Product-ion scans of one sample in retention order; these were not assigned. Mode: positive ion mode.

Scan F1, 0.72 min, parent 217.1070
217.1050:67 181.0860:100 163.0755:22 155.0703:30 139.0753:30 135.0805:35 121.0648:94 116.1070:17 101.0598:87 99.0442:21 97.0649:21 95.0492:41 93.0699:22 85.0285:28 83.0491:21 81.0336:18 57.0338:18 55.0546:15

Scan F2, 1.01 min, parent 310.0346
287.0196:8 286.0867:4 277.0488:4 273.0201:4 269.0106:8 207.9689:4 199.0065:10 198.0080:29 190.0004:5 189.0027:16 175.0609:6 173.9972:8 158.0595:5 136.0619:100 115.0752:4 97.0287:5 95.0493:4 74.9310:7

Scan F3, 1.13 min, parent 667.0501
347.0165:23 346.0219:20 345.0193:100 344.0256:12 343.0224:27 277.0489:2

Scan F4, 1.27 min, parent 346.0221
346.0224:100 246.1352:3 102.0913:8 102.0551:3 95.0492:5 86.0601:4

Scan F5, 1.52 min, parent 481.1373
324.0756:9 302.0636:5 301.0594:100 283.0490:66 273.0644:11 255.0540:57 237.0435:62 231.0171:4 219.0323:14 213.0070:15 211.0637:8 211.0276:5 194.9966:5 193.0540:7 171.0323:5 158.9962:11 140.9858:9 56.9651:12

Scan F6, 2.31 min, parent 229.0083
229.0086:49 179.0705:3 147.0054:53 121.0285:5 109.0285:2 104.9924:100 103.0156:19 81.0699:2 62.9820:3 56.9651:3

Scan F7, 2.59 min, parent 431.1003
431.1003:46 412.2842:2 294.0647:3 276.0543:8 272.0529:5 271.0491:77 254.0419:7 253.0384:100 235.0270:8 214.1069:3 209.0484:3 201.0435:4 197.0809:5

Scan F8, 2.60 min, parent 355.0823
355.0818:100 338.1041:3 327.1917:8 291.0850:4 271.0492:4 269.0447:12 261.0735:8 254.1381:4 253.0384:7 220.0662:4 219.0629:58 203.0681:4 197.0809:19 159.0087:18 158.0007:6 137.0599:5 121.0278:3 81.0699:3

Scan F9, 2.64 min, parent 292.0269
292.0268:16 288.0242:3 287.0212:39 275.0912:5 270.0138:7 269.0107:100 257.0808:14 250.9989:5 229.0859:3 199.0055:2 168.9946:7 160.9895:3 142.9790:4 72.9371:3 70.9579:4

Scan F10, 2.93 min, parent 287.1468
270.0845:3 269.0809:20 246.1321:3 245.1287:11 225.1094:18 195.1139:2 195.0986:13 181.0833:32 177.0887:2 165.0884:6 164.0771:3 163.0727:100 151.0728:20 120.0809:3 113.0598:25 70.0653:4

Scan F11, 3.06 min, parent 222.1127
222.1100:100 181.0860:21 180.1019:80 178.1227:15 176.1069:23 163.0754:30 162.0913:37 149.0235:12 145.0650:18 139.0993:12 135.0806:50 119.0856:12 119.0493:13 117.0699:18 107.0856:11 97.0887:47 86.0601:12 58.0655:12

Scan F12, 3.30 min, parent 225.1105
195.0989:4 184.1054:6 183.1016:26 165.0889:12 164.0773:3 163.0726:100 121.0648:5 111.0440:3 55.0293:3

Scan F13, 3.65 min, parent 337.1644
337.1608:100 319.1547:36 301.1435:49 283.1331:37 273.1490:17 255.1381:32 241.1227:28 240.9668:20 221.1167:17 179.1066:50 177.1273:37 175.1118:20 161.0961:54 133.1013:24 121.0284:19 119.0856:27 99.0442:31 87.0441:27

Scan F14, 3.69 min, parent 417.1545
417.1509:52 179.0704:14 167.0704:10 161.0598:13 151.0753:8 137.0598:12 133.0650:8 123.0805:18 119.0493:67 105.0701:12 95.0856:10 95.0492:100 93.0700:13 91.0543:15 83.0492:7 83.0128:6 79.0543:9 67.0544:8

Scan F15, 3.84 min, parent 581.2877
581.2892:9 552.2802:6 551.2783:41 520.2543:15 519.2517:100 370.1880:2 369.1857:27 338.1620:7 337.1596:81 325.1595:12 294.1360:2 293.1335:38 262.1100:2 261.1073:45 249.1073:50 205.0811:22 173.0548:6

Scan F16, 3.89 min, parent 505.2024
457.1802:3 445.1812:4 443.1648:12 414.1574:2 413.1544:19 381.1281:2 280.1204:2 279.1175:40 250.1103:3 249.1072:64 218.0843:4 217.0809:100 187.0703:6 173.0548:2 165.0886:2

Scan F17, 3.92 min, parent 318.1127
295.0964:17 290.0912:27 277.0852:4 273.0841:7 272.0807:100 254.0697:13 236.0581:4 229.0748:3

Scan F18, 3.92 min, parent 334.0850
334.0850:20 311.0688:19 294.0610:10 293.0583:100 289.0557:5 288.0530:66 271.0452:5 270.0424:60 252.0308:6 241.0861:2 176.9845:3 163.0727:4 158.9739:7

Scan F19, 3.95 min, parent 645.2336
449.1320:13 448.1290:100 393.0691:10 392.0665:92 374.0559:4 350.0551:2 345.0165:5 336.0039:15

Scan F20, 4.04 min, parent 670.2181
489.1555:2 449.1322:13 448.1290:100 393.0692:10 392.0664:94 391.0596:2 374.0558:4 350.0554:2 345.0167:6 336.0039:15 334.9961:2 278.9828:2

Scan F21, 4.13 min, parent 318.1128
313.1065:2 295.0964:19 290.0912:29 277.0850:4 273.0838:7 272.0807:100 254.0697:10 236.0586:3 229.0743:3 213.1276:6 205.0472:2 186.0746:5 185.0713:3 163.0728:4 151.0390:4 107.0855:3 95.0857:2 93.0699:2

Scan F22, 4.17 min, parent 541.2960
541.2993:3 523.0927:2 315.1775:5 301.1618:19 284.1539:4 283.1513:60 269.1355:4 253.1407:5 227.1251:4 208.1021:4 207.0988:100 195.0990:21 178.0923:3 177.0883:86 165.0883:15

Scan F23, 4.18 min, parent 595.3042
595.3039:36 370.1882:4 369.1855:46 338.1621:8 337.1594:100 249.1071:34

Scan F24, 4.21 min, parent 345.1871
283.1512:4 269.1357:5 253.1413:4 239.1253:9 226.1228:14 221.0446:4 208.1019:3 207.0990:63 186.1126:11 178.0923:5 177.0885:100 163.0728:54

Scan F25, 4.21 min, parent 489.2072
489.2070:100 470.2794:4 449.1333:4 448.1291:27 393.0694:4 392.0665:32 374.0560:2 345.0169:3 336.0042:6 293.1333:4 281.1333:3 249.1072:21 196.1022:2 195.0990:36 173.0546:3 166.0925:2 165.0884:46 151.0728:2

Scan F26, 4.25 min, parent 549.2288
501.2071:8 487.1908:4 457.1826:3 425.1544:6 323.1439:22 293.1335:20 262.1100:6 261.1072:100 185.0549:3 177.0884:2

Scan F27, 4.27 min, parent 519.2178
519.2173:11 490.2101:6 489.2071:47 458.1833:7 457.1807:55 294.1362:6 293.1334:100 263.1230:13 261.1073:12 249.1072:11 217.0810:10 195.0992:6 188.0546:2 185.0549:2 165.0884:7 163.0727:5

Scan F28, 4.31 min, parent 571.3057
325.1600:3 315.1775:4 301.1619:20 284.1562:4 283.1514:58 269.1358:9 257.1346:2 253.1409:8 239.1251:13 225.1095:11 208.1023:5 207.0989:100 195.0990:22 178.0924:4 177.0883:82 165.0884:15 163.0727:19 151.0727:4

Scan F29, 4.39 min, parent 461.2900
461.2931:100 444.2813:14 443.2790:63 426.2712:21 425.2682:100 408.2607:13 407.2577:62 389.2474:16 337.2160:12 313.2164:17 311.2010:15 301.1800:16 283.1696:35 271.0580:18 265.1591:17 123.0805:20 113.0598:31 85.0648:41

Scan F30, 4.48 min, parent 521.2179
521.2182:7 503.2826:7 436.1575:4 276.1652:8 275.1618:100 269.0456:26

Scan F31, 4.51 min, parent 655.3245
625.3138:5 607.3035:23 596.3056:4 595.3035:26 593.2885:6 564.2796:11 563.2769:70 531.2510:15 369.1855:49 367.1693:7 338.1620:8 337.1593:100 325.1594:26 293.1333:35 279.1174:6 261.1071:38 249.1071:43 217.0809:49

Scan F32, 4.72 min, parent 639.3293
639.3292:100 607.3037:4 575.2769:2 534.2513:3 413.2116:6 381.1857:3 369.1855:10 337.1594:25 325.1595:3 310.1484:2 293.1334:12 281.1335:3 261.1071:5 249.1071:8 207.0989:6 195.0991:4 177.0884:7 165.0884:6

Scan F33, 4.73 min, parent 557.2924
494.2442:14 493.2407:86 463.2326:6 425.2739:8 424.2703:16 418.1911:6 417.1881:44 413.2216:7 388.1810:8 387.1773:51 355.1506:7 301.1602:6 283.1516:35 253.1405:10 207.0990:75 177.0885:100 165.0890:6 163.0732:11

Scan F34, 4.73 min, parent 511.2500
480.2277:8 479.2249:57 465.2755:6 448.2013:7 447.1988:15 403.2101:15 403.1709:16 371.1461:5 315.1776:4 285.1671:15 283.1514:7 253.1411:10 239.1251:44 209.1146:9 207.0990:25 179.1041:5 177.0884:65 163.0727:100

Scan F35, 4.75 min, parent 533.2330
533.2333:100 489.2083:2 388.1755:8 355.1716:2 338.1625:6 337.1595:79 325.1592:4 293.1334:19 261.1071:2 249.1069:2 239.1252:6 217.0809:2 209.1147:2 207.0989:4 177.0884:5 163.0727:16

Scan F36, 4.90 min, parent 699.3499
669.3389:8 651.3287:13 639.3292:18 637.3131:10 608.3064:13 607.3034:78 575.2770:20 370.1885:5 369.1855:56 367.1701:4 338.1620:9 337.1593:100 325.1594:15 293.1333:43 261.1071:63 207.0990:5 185.0547:5 177.0886:3

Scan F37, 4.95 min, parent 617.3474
313.1619:20 301.1616:10 289.1620:9 284.1544:9 283.1514:53 271.1516:14 269.1359:19 253.1407:26 239.1252:24 237.1096:33 225.1095:16 223.1302:28 208.1023:14 207.0990:100 195.0990:83 177.0883:82 165.0884:46 163.0726:10

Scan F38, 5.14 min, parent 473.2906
455.2808:54 437.2671:43 341.2114:51 253.1954:53 189.0912:51 173.0962:46 133.1012:55 121.1012:62 109.1014:48 109.0648:93 107.0856:70 97.0650:69 95.0856:59 93.0700:45 85.0649:84 81.0700:100 71.0492:49 69.0700:43

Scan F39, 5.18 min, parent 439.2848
439.2802:100 421.2747:43 395.2025:34 394.1981:49 281.1540:27 267.1746:34 231.1381:50 189.0912:45 139.1119:24 121.1013:37 111.0806:40 109.1014:26 95.0856:38 86.0965:30 83.0856:29 81.0699:34 71.0492:47 69.0700:28

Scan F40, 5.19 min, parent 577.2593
577.2589:100 545.2331:1 533.2299:2 483.1973:2 381.1854:6 369.1858:5 338.1624:3 337.1593:42 293.1332:5 283.1513:9 261.1071:12 253.1408:2 239.1250:2 208.1022:2 207.0989:49 178.0925:2 177.0883:54 163.0726:2

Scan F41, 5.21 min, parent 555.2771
524.2544:9 523.2515:66 479.2251:5 447.1986:15 415.1725:7 385.1617:4 371.1466:4 329.1932:18 283.1515:20 277.0894:9 253.1409:16 223.1300:5 207.0990:50 193.1198:8 191.1040:3 178.0925:4 177.0884:100 163.0729:5

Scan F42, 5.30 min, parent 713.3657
684.3581:3 683.3544:13 652.3315:19 651.3292:100 413.2116:11 369.1854:17 338.1623:3 337.1593:39 305.1332:2 293.1333:3 261.1070:7 207.0989:11 177.0883:9

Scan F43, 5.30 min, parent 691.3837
597.3212:6 377.2141:7 359.2038:3 329.1936:4 315.1779:2 301.1620:13 284.1540:4 283.1514:46 269.1357:10 253.1409:11 239.1251:12 237.1094:4 208.1022:5 207.0990:100 178.0923:4 177.0883:87 163.0726:20

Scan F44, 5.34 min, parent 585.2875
554.2653:5 553.2623:37 523.2513:24 500.3153:4 447.1989:18 415.1718:7 371.1468:5 329.1939:5 301.1623:6 283.1515:21 253.1411:23 223.1300:4 207.0991:50 195.0990:5 178.0926:5 177.0885:100 165.0887:6 163.0727:6

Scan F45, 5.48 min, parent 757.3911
757.3909:100 727.3824:2 413.2125:5 397.2442:2 397.1809:3 383.2012:4 381.1854:13 369.1848:3 351.1756:2 338.1624:6 337.1595:64 312.1926:2 305.1339:2 283.1518:2 261.1070:2 207.0990:14 177.0885:17 58.0655:2

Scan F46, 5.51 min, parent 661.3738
315.1776:9 301.1620:15 284.1542:6 283.1515:77 269.1357:4 253.1409:6 239.1252:4 208.1023:5 207.0990:100 178.0927:3 177.0884:82 163.0726:4

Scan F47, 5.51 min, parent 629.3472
315.1776:3 301.1620:12 284.1543:5 283.1515:68 269.1355:3 253.1410:6 208.1023:4 207.0990:100 178.0927:3 177.0884:88

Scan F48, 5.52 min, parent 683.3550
683.3547:22 369.1855:21 338.1623:8 337.1594:100

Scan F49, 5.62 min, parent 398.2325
398.2385:100 380.2213:57 370.2378:63 339.9899:65 253.1952:68 227.1797:35 210.1126:62 201.1639:33 192.1019:76 188.0553:52 177.0525:60 173.1326:52 170.0448:54 161.1326:43 159.1171:38 147.1168:35 105.0699:40 81.0700:49

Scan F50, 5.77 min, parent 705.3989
377.2140:7 359.2038:7 329.1930:4 301.1620:12 284.1541:5 283.1514:66 269.1356:3 253.1409:6 208.1022:5 207.0990:100 178.0924:3 177.0883:87

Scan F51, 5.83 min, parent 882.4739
469.2754:6 468.2718:43 451.2646:15 450.2614:100 437.1931:12 432.2510:2 234.0738:4 218.0788:6

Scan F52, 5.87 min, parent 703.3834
377.2142:8 359.2038:4 329.1932:4 301.1619:15 284.1540:5 283.1514:61 269.1356:4 253.1408:6 208.1022:5 207.0989:100 178.0923:4 177.0883:92

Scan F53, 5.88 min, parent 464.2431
464.2485:62 446.2325:40 428.2207:21 338.2115:54 320.2008:40 258.1490:35 214.1073:33 177.0885:19 173.1326:33 170.1177:15 161.0961:27 145.1013:18 127.0390:100 120.0809:44 99.0441:42 91.0543:39 83.0492:20 71.0492:31

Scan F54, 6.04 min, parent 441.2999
441.3030:100 423.2926:38 405.2894:24 405.2433:21 281.1543:23 256.1415:19 255.1380:39 227.1428:19 189.0912:20 173.0961:24 163.1482:28 123.1169:86 109.1013:38 107.0855:26 95.0855:37 83.0856:35 81.0700:87 69.0700:76

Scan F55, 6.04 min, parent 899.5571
899.5568:100 871.5598:4 486.2863:2 485.2705:27 484.2669:40 468.2717:5 454.2555:7 452.2763:2 450.2607:7 439.2639:5 438.2607:27 438.1980:3 437.1935:8 436.2459:8 271.1671:3 236.0898:2 207.0987:3 177.0885:3

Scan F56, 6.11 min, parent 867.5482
453.2802:17 452.2769:100 439.2647:9 438.2613:54 434.2664:6 420.2508:4 257.1879:4 236.0894:10 222.0738:4

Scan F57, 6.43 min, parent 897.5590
468.2720:14 453.2803:15 452.2770:100 451.2648:3 450.2616:21 434.2665:8 257.1877:4 236.0894:9

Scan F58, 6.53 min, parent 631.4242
595.4034:6 437.1931:5 399.2318:2 376.2159:13 359.2085:5 358.2053:36 354.2038:2 353.2000:20 336.1927:11 335.1894:100 318.1821:5 317.1785:48

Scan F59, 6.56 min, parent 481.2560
481.2525:100 439.2649:11 340.2926:19 339.2893:54 309.2982:3 308.2948:10 207.1000:3 177.0883:4 121.1035:3 109.1035:4 95.0878:4 83.0876:4 81.0719:3 69.0718:4 62.0620:4 62.0583:3 59.0511:7 59.0477:6

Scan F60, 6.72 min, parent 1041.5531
1041.5526:100 1009.5251:3 727.3802:6 695.3553:4 683.3547:12 652.3314:5 651.3290:28 619.3026:4 546.2512:3 413.2119:9 381.1852:4 369.1857:6 337.1594:18 293.1325:3 283.1515:4 261.1070:5 207.0990:15 177.0883:19

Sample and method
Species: Alternaria
MS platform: Q Exactive
Sample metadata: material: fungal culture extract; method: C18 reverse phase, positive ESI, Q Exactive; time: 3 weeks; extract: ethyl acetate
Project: Chemical and Genetic Fungal Diversity
MassIVE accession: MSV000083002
